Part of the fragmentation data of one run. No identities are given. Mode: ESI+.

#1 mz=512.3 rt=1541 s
s over 40%	512.4
m 10 to 40%	286.4	306.4	332.9	334.1	354.5	412.9	433.4	453.4	495.4	497.2
w up to 10%	182.0	213.1	285.0	311.2	339.7	368.8	372.1	399.3	406.3	410.1	437.3	452.2	466.2	470.1	480.2	493.4	494.7

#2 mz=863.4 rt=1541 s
s over 40%	827.1	863.2
m 10 to 40%	317.3	511.0	517.2	609.4	619.6	689.8	717.8	725.2	844.5
w up to 10%	285.3	359.5	435.3	777.1	845.2

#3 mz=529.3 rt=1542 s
s over 40%	285.3	303.3	511.1
m 10 to 40%	222.4	246.0	297.7	362.1	363.5	384.3	403.0	412.4	431.2	447.8	465.5	473.2	493.6	510.3	511.6
w up to 10%	186.2	234.1	263.3	342.9	397.6	404.1	408.2	411.4	441.1	507.8

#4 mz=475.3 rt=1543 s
s over 40%	475.3
m 10 to 40%	419.1
w up to 10%	295.3	296.0	297.1	307.3	347.3	348.3	350.2	363.2	369.3	386.2	392.5	393.2	399.1	411.0	412.2	414.3	415.3	429.3	431.5	432.2	433.0	433.5	456.4	457.3	458.4

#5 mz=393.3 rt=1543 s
s over 40%	393.3
m 10 to 40%	281.1	374.9
w up to 10%	149.1	150.1	155.2	165.1	167.1	169.1	216.1	219.0	227.2	257.1	260.3	261.2	261.8	263.0	265.2	275.2	276.6	311.6	320.2	325.2	347.1	352.3	363.9	365.3	375.4

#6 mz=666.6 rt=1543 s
s over 40%	607.4
m 10 to 40%	547.5	606.5
w up to 10%	297.4	311.4	317.1	407.2	483.5	489.1	521.1	525.2	531.2	559.5	561.6	586.1	599.1	605.6	619.5	621.1	623.4	630.4	648.4	666.7

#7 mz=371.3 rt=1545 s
s over 40%	128.9	146.9	258.9	329.1
m 10 to 40%	240.8	253.1	328.1	353.1	371.4
w up to 10%	110.9	175.0	197.2	221.2	228.0	235.2	270.2	279.1	282.1	302.9	314.2	329.9	334.8	339.2	343.2	344.3	354.0	354.8	356.2

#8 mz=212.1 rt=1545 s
s over 40%	170.1	212.1
m 10 to 40%	93.9	119.0	194.0	195.1
w up to 10%	152.0	171.0

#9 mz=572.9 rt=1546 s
s over 40%	319.0
m 10 to 40%	317.0	318.0	555.2
w up to 10%	229.3	232.6	373.0	419.6	495.2	514.4	527.1	555.9	563.6	564.2

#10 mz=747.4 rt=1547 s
s over 40%	339.9	379.2	491.2	631.1	729.6
m 10 to 40%	276.2	378.6	434.5	520.3	548.4	555.9	592.7	611.1	653.3	679.7	690.6	704.1	710.9
w up to 10%	221.0	728.1

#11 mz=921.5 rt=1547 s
s over 40%	921.4
m 10 to 40%	573.2
w up to 10%	271.5	382.3	383.0	520.7	571.1	600.8	603.3	619.4	625.9	693.4	749.1	823.5	851.4	861.3	871.2	889.3	902.6	903.3

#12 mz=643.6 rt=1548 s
s over 40%	625.3
m 10 to 40%	281.3	309.3	310.5	329.3	343.2	417.3	436.2	439.9	463.1	494.3	506.9	507.8	518.8	538.6	556.3	561.4	583.1	586.0	590.2	607.6	611.3	626.6	643.5
w up to 10%	262.5	425.4	491.5	509.0

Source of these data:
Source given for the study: sea water
Acquired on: TSQ Vantage (Thermo Scientific)
Material: surface seawater
Setting: coastal bay, surface water
Method: reverse phase LC, TSQ Vantage SRM, ESI
Dataset: MetaboLights MTBLS293 - GNPS Metabolites from surface seawater collected in Narragansett Bay
Tags: sea water
